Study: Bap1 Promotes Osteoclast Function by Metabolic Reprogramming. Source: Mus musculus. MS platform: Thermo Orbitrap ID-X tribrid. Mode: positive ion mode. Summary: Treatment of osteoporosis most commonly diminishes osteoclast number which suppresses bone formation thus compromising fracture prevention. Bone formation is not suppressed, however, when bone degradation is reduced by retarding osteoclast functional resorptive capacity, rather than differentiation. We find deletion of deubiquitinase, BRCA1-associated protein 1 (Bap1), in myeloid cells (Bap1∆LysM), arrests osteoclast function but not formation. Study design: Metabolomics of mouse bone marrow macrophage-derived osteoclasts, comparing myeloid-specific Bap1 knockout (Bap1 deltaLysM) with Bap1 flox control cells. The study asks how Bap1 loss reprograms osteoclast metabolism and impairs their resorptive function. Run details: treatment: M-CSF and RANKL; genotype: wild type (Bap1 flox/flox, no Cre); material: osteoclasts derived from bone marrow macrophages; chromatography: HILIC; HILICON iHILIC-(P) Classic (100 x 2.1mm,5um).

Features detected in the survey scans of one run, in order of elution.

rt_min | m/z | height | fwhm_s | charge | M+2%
8.37 | 100.024 | 6.4e3 | 11 | - | -
8.40 | 712.506 | 1.5e5 | 9 | - | -
8.40 | 712.363 | 1.4e5 | 9 | - | -
8.40 | 392.551 | 1.4e5 | 13 | 3 | -
8.40 | 712.076 | 8.4e4 | 11 | - | -
8.40 | 712.649 | 7.2e4 | 9 | - | -
8.40 | 830.587 | 6.5e4 | 7 | 3 | -
8.40 | 711.933 | 6.2e4 | 9 | - | -
8.40 | 712.792 | 6.1e4 | 9 | - | -
8.40 | 623.318 | 4.5e4 | 11 | - | -
8.40 | 623.193 | 3.8e4 | 15 | - | -
8.40 | 365.049 | 3.7e4 | 9 | - | -
8.40 | 575.132 | 3.5e4 | 9 | - | -
8.40 | 830.420 | 3.5e4 | 11 | 3 | -
8.40 | 444.032 | 2.1e4 | 9 | - | -
8.40 | 374.714 | 1.2e4 | 9 | - | -
8.40 | 258.169 | 1.2e4 | 11 | - | -
8.40 | 89.071 | 8.3e3 | 34 | - | -
8.40 | 133.063 | 8.3e3 | 8 | - | -
8.40 | 161.128 | 7.7e3 | 21 | - | -
8.43 | 712.220 | 1.3e5 | 9 | - | -
8.43 | 438.246 | 9.1e4 | 13 | 3 | -
8.43 | 213.098 | 4.3e4 | 11 | - | -
8.43 | 623.569 | 3.1e4 | 8 | - | -
8.43 | 307.708 | 3.1e4 | 13 | - | -
8.43 | 226.155 | 2.3e4 | 15 | - | -
8.43 | 623.068 | 1.8e4 | 15 | - | -
8.43 | 996.904 | 1.6e4 | 9 | - | -
8.43 | 222.149 | 1.3e4 | 204 | - | -
8.43 | 87.092 | 9.8e3 | 79 | - | -
8.43 | 172.116 | 7.0e3 | 13 | - | -
8.46 | 367.693 | 3.7e4 | 11 | - | -
8.46 | 306.076 | 2.1e4 | 9 | - | -
8.46 | 109.076 | 1.8e4 | 156 | - | -
8.46 | 479.290 | 1.7e4 | 11 | 2 | -
8.46 | 404.205 | 1.6e4 | 11 | - | -
8.46 | 176.969 | 1.5e4 | 21 | - | -
8.46 | 306.701 | 1.5e4 | 15 | - | -
8.46 | 424.231 | 1.4e4 | 11 | - | -
8.46 | 393.733 | 1.0e4 | 13 | - | -
8.46 | 163.098 | 7.9e3 | 17 | - | -
8.53 | 326.716 | 2.4e4 | 19 | - | -
8.53 | 239.967 | 2.1e4 | 105 | - | -
8.53 | 293.705 | 9.7e3 | 11 | - | -
8.53 | 136.087 | 9.1e3 | 44 | - | -
8.53 | 411.918 | 8.9e3 | 46 | - | -
8.53 | 133.075 | 6.8e3 | 17 | - | -
8.53 | 182.154 | 6.4e3 | 34 | - | -
8.56 | 104.103 | 2.7e4 | 9 | - | -
8.56 | 98.984 | 1.4e4 | 55 | - | -
8.59 | 104.109 | 8.2e4 | 13 | - | -
8.59 | 104.110 | 3.2e4 | 11 | - | -
8.59 | 144.048 | 2.7e4 | 28 | - | -
8.59 | 394.742 | 2.5e4 | 15 | 2 | -
8.59 | 135.066 | 8.9e3 | 11 | - | -
8.59 | 442.277 | 8.4e3 | 26 | - | -
8.59 | 550.869 | 8.4e3 | 49 | - | -
8.59 | 180.138 | 7.7e3 | 86 | - | -
8.59 | 178.975 | 7.5e3 | 78 | - | -
8.59 | 95.086 | 7.0e3 | 51 | - | -
8.59 | 377.948 | 5.9e3 | 34 | - | -
8.62 | 265.112 | 1.4e5 | 27 | 1 | -
8.62 | 373.544 | 9.0e4 | 15 | 3 | -
8.62 | 258.110 | 7.4e4 | 19 | 1 | -
8.62 | 122.071 | 6.1e4 | 30 | - | -
8.62 | 124.087 | 6.1e4 | 8 | - | -
8.62 | 104.110 | 4.6e4 | 11 | - | -
8.62 | 257.978 | 3.4e4 | 114 | - | -
8.62 | 171.149 | 2.4e4 | 13 | - | -
8.62 | 394.891 | 2.3e4 | 101 | - | -
8.62 | 144.102 | 1.9e4 | 13 | - | -
8.62 | 205.155 | 1.9e4 | 11 | - | -
8.62 | 476.779 | 1.9e4 | 27 | - | -
8.62 | 656.165 | 1.9e4 | 8 | - | -
8.62 | 334.714 | 1.8e4 | 13 | - | -
8.62 | 126.022 | 1.8e4 | 23 | - | -
8.62 | 105.113 | 1.7e4 | 6 | - | -
8.62 | 261.194 | 1.6e4 | 9 | - | -
8.62 | 531.300 | 1.1e4 | 13 | - | -
8.62 | 329.224 | 1.0e4 | 17 | - | -
8.62 | 147.984 | 9.0e3 | 120 | - | -
8.65 | 433.574 | 2.0e4 | 11 | 3 | -
8.65 | 280.994 | 1.9e4 | 112 | - | -
8.65 | 134.118 | 1.6e4 | 36 | - | -
8.65 | 704.863 | 1.4e4 | 44 | - | -
8.65 | 300.780 | 9.8e3 | 68 | - | -
8.65 | 299.004 | 9.0e3 | 114 | - | -
8.65 | 465.274 | 8.5e3 | 13 | - | -
8.65 | 596.852 | 6.7e3 | 40 | - | -
8.68 | 98.071 | 2.0e5 | 15 | - | -
8.68 | 602.825 | 1.4e4 | 15 | - | -
8.68 | 301.193 | 1.4e4 | 40 | - | -
8.68 | 133.063 | 1.1e4 | 15 | - | -
8.68 | 278.694 | 1.1e4 | 19 | - | -
8.68 | 162.113 | 9.5e3 | 34 | - | -
8.68 | 136.076 | 9.2e3 | 32 | - | -
8.68 | 376.214 | 8.3e3 | 13 | - | -
8.68 | 432.238 | 7.9e3 | 30 | - | -
8.68 | 204.123 | 7.8e3 | 23 | - | -
8.71 | 137.046 | 1.6e4 | 21 | - | -
8.71 | 130.050 | 1.4e4 | 17 | - | -
8.71 | 185.092 | 9.2e3 | 45 | - | -
8.71 | 362.235 | 8.6e3 | 13 | - | -
8.71 | 479.277 | 7.5e3 | 25 | - | -
8.71 | 94.065 | 6.3e3 | 38 | - | -
8.75 | 222.656 | 3.8e4 | 19 | - | -
8.75 | 382.876 | 1.2e4 | 11 | - | -
8.75 | 114.091 | 1.2e4 | 32 | - | -
8.75 | 258.663 | 1.1e4 | 13 | - | -
8.75 | 202.968 | 8.6e3 | 66 | - | -
8.75 | 354.939 | 6.9e3 | 15 | - | -
8.75 | 212.188 | 6.6e3 | 9 | - | -
8.78 | 193.998 | 3.6e4 | 188 | - | -
8.78 | 476.278 | 3.6e4 | 23 | - | -
8.78 | 229.664 | 2.9e4 | 19 | - | -
8.78 | 324.701 | 1.8e4 | 25 | 2 | -
8.78 | 265.176 | 1.4e4 | 21 | - | -
8.78 | 520.772 | 1.3e4 | 21 | 2 | -
8.78 | 100.112 | 9.2e3 | 19 | - | -
8.78 | 96.056 | 7.5e3 | 103 | - | -
8.78 | 265.696 | 6.8e3 | 11 | - | -
8.78 | 257.149 | 6.5e3 | 15 | - | -
8.78 | 203.183 | 5.6e3 | 28 | - | -
8.81 | 102.128 | 1.0e5 | 15 | - | -
8.81 | 279.198 | 8.5e4 | 19 | 2 | -
8.81 | 258.174 | 3.2e4 | 15 | - | -
8.81 | 300.278 | 2.0e4 | 61 | - | -
8.81 | 441.570 | 1.7e4 | 13 | 3 | -
8.81 | 324.837 | 1.3e4 | 10 | - | -
8.81 | 257.179 | 9.4e3 | 13 | - | -
8.81 | 437.753 | 8.3e3 | 15 | - | -
8.81 | 163.098 | 6.6e3 | 161 | - | -
8.81 | 327.218 | 6.3e3 | 34 | - | -
8.84 | 138.091 | 1.7e5 | 135 | - | -
8.84 | 206.152 | 1.4e5 | 11 | 2 | -
8.84 | 528.899 | 3.9e4 | 97 | - | -
8.84 | 428.902 | 3.6e4 | 15 | 3 | -
8.84 | 487.360 | 3.0e4 | 17 | 1 | -
8.84 | 137.082 | 3.0e4 | 303 | - | -
8.84 | 727.384 | 2.9e4 | 15 | - | -
8.84 | 727.584 | 2.1e4 | 15 | - | -
8.84 | 124.076 | 1.7e4 | 248 | - | -
8.84 | 472.269 | 1.6e4 | 17 | - | -
8.84 | 244.184 | 1.6e4 | 23 | - | -
8.84 | 268.104 | 1.1e4 | 55 | - | -
8.84 | 132.066 | 9.9e3 | 87 | - | -
8.84 | 148.087 | 9.8e3 | 137 | - | -
8.84 | 327.724 | 9.0e3 | 21 | - | -
8.84 | 293.687 | 8.3e3 | 15 | - | -
8.84 | 748.827 | 8.2e3 | 27 | - | -
8.84 | 169.097 | 8.0e3 | 118 | - | -
8.84 | 393.907 | 6.9e3 | 27 | - | -
8.84 | 223.157 | 6.5e3 | 13 | - | -
8.84 | 188.128 | 6.1e3 | 23 | - | -
8.84 | 241.155 | 5.7e3 | 8 | - | -
8.87 | 124.087 | 7.4e4 | 46 | - | -
8.87 | 252.169 | 4.5e4 | 15 | 2 | -
8.87 | 158.961 | 3.6e4 | 116 | - | -
8.87 | 285.198 | 3.5e4 | 15 | 2 | -
8.87 | 550.881 | 3.2e4 | 114 | - | -
8.87 | 294.682 | 2.9e4 | 17 | 2 | -
8.87 | 213.098 | 2.9e4 | 74 | - | -
8.87 | 552.845 | 1.9e4 | 38 | - | -
8.87 | 214.144 | 1.7e4 | 80 | - | -
8.87 | 318.300 | 1.4e4 | 53 | - | -
8.87 | 329.206 | 1.2e4 | 15 | - | -
8.87 | 151.097 | 1.2e4 | 57 | - | -
8.87 | 909.227 | 9.6e3 | 10 | 2 | -
8.87 | 129.066 | 8.7e3 | 95 | - | -
8.87 | 140.082 | 8.3e3 | 138 | - | -
8.87 | 154.061 | 7.5e3 | 93 | - | -
8.87 | 542.366 | 7.1e3 | 15 | - | -
8.87 | 195.138 | 6.1e3 | 13 | - | -
8.87 | 267.107 | 6.0e3 | 27 | - | -
8.87 | 410.238 | 5.7e3 | 25 | - | -
8.90 | 727.784 | 1.5e4 | 17 | - | -
8.90 | 908.978 | 1.3e4 | 13 | 2 | -
8.90 | 265.687 | 1.3e4 | 13 | - | -
8.90 | 726.845 | 1.2e4 | 47 | 3 | -
8.90 | 475.251 | 1.1e4 | 21 | 2 | -
8.90 | 192.088 | 9.2e3 | 118 | - | -
8.90 | 330.202 | 7.5e3 | 15 | - | -
8.90 | 164.107 | 7.2e3 | 32 | - | -
8.90 | 188.070 | 5.8e3 | 25 | - | -
8.94 | 316.198 | 1.3e5 | 17 | 2 | -
8.94 | 489.262 | 4.8e4 | 11 | 2 | -
8.94 | 233.915 | 2.9e4 | 134 | - | -
8.94 | 127.073 | 2.8e4 | 296 | - | -
8.94 | 606.321 | 1.5e4 | 11 | - | -
8.94 | 251.166 | 1.5e4 | 25 | - | -
8.94 | 386.240 | 1.3e4 | 19 | - | -
8.94 | 133.063 | 1.1e4 | 36 | - | -
8.94 | 146.081 | 1.0e4 | 53 | - | -
8.94 | 194.104 | 8.9e3 | 126 | - | -
8.94 | 383.218 | 8.7e3 | 27 | - | -
8.94 | 680.480 | 7.1e3 | 13 | - | -
8.94 | 301.692 | 5.9e3 | 13 | - | -
8.94 | 168.066 | 5.8e3 | 65 | - | -
8.94 | 154.097 | 5.7e3 | 17 | - | -
8.97 | 259.176 | 5.8e4 | 25 | 2 | -
